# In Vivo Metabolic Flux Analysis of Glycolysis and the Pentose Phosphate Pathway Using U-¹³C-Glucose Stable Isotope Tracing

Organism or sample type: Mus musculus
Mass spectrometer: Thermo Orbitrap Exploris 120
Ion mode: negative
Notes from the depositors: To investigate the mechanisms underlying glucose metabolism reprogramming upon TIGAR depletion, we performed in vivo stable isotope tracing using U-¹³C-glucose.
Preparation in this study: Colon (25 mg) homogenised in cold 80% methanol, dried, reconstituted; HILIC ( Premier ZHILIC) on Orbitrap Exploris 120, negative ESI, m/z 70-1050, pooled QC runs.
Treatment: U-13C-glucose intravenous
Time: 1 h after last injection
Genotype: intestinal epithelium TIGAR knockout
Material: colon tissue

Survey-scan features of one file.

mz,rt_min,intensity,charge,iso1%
198.0610,4.55,3.8e5,-,-
143.0350,4.55,3.4e5,-,-
295.1049,4.55,3.1e5,-,-
535.0844,4.55,3.0e5,-,-
128.0547,4.55,2.5e5,-,-
142.0223,4.55,2.5e5,-,-
602.2301,4.55,2.4e5,-,-
547.1687,4.55,2.3e5,-,-
228.0990,4.55,2.1e5,-,-
367.1053,4.56,1.9e6,1,19
222.0894,4.56,5.4e5,-,-
221.0123,4.56,4.5e5,-,-
169.0118,4.56,4.5e5,-,-
299.1360,4.56,4.0e5,-,-
105.0194,4.56,3.5e5,-,-
486.9991,4.56,3.0e5,-,-
282.9577,4.56,3.0e5,-,-
142.0510,4.56,2.3e5,-,-
327.0869,4.56,1.3e6,-,-
185.0762,4.56,7.2e5,-,-
306.0765,4.56,5.2e5,-,-
81.0346,4.56,3.6e5,-,-
226.1197,4.56,3.5e5,-,-
230.5297,4.56,2.4e5,-,-
484.9986,4.56,2.4e5,-,-
201.0710,4.56,1.4e6,1,20
298.0239,4.56,6.0e5,-,-
253.1446,4.56,4.3e5,-,-
225.0616,4.56,3.7e5,-,-
193.0353,4.56,3.5e5,-,-
321.0494,4.56,3.4e5,-,-
156.9909,4.56,3.2e5,-,-
95.0138,4.56,2.7e5,-,-
270.1348,4.56,2.6e5,-,-
391.1052,4.56,2.6e5,-,-
607.0225,4.56,2.4e5,-,-
230.1510,4.57,2.0e6,1,9
75.0088,4.57,1.8e6,-,-
73.0295,4.57,1.0e6,-,-
223.0200,4.57,5.3e5,-,-
